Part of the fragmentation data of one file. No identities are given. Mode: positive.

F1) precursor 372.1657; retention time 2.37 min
96.8362,100
72.6405,75
372.1710,63
165.8158,24
177.8536,20
128.4250,20
73.8479,19
58.8747,19
61.6503,18

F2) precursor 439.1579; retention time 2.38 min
439.1578,100

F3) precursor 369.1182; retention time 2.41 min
369.1184,100
368.1109,1

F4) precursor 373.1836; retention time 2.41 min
373.1837,100

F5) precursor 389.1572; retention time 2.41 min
389.1573,100
387.1626,17

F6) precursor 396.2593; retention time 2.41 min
396.2594,100

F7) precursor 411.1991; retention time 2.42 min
411.1992,100

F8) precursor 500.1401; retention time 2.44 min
500.1400,100

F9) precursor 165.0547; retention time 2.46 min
165.0547,100

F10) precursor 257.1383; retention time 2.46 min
257.1383,100

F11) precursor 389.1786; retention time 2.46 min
389.1784,100

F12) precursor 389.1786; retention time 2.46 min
389.1783,100
49.9991,3
125.8527,2
132.0591,2

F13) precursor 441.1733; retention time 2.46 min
441.1734,100

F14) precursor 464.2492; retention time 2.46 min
464.2492,100

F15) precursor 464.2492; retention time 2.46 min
96.8336,100
72.5613,69
257.1393,34
261.5309,23
332.1783,22
183.7510,21
137.5303,20
93.2168,20

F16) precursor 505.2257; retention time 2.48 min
505.2256,100

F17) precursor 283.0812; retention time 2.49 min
283.0811,100

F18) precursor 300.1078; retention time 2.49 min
300.1077,100

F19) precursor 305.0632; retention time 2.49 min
305.0631,100

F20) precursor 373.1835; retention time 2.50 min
373.1834,100

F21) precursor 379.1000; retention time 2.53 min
379.1000,100

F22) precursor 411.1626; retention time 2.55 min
411.1626,100

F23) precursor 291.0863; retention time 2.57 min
291.0863,100

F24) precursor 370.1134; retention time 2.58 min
370.1135,100

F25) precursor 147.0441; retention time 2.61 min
147.0442,100

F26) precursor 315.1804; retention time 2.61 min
315.1805,100

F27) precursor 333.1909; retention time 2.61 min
333.1910,100

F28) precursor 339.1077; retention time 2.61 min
339.1077,100

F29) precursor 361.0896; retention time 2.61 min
361.0895,100

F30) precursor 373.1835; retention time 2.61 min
373.1836,100

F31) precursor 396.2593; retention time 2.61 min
396.2594,100

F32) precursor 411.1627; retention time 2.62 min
411.1627,100

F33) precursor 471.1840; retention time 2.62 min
471.1840,100

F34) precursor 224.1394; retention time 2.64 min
224.1393,100

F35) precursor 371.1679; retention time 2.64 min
371.1677,100

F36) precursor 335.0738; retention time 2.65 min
335.0738,100

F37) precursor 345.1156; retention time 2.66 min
345.1156,100

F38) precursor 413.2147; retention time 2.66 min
413.2147,100

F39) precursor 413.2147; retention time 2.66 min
413.2165,100
251.1271,9
122.8902,4
203.8973,4

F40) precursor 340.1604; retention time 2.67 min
340.1605,100
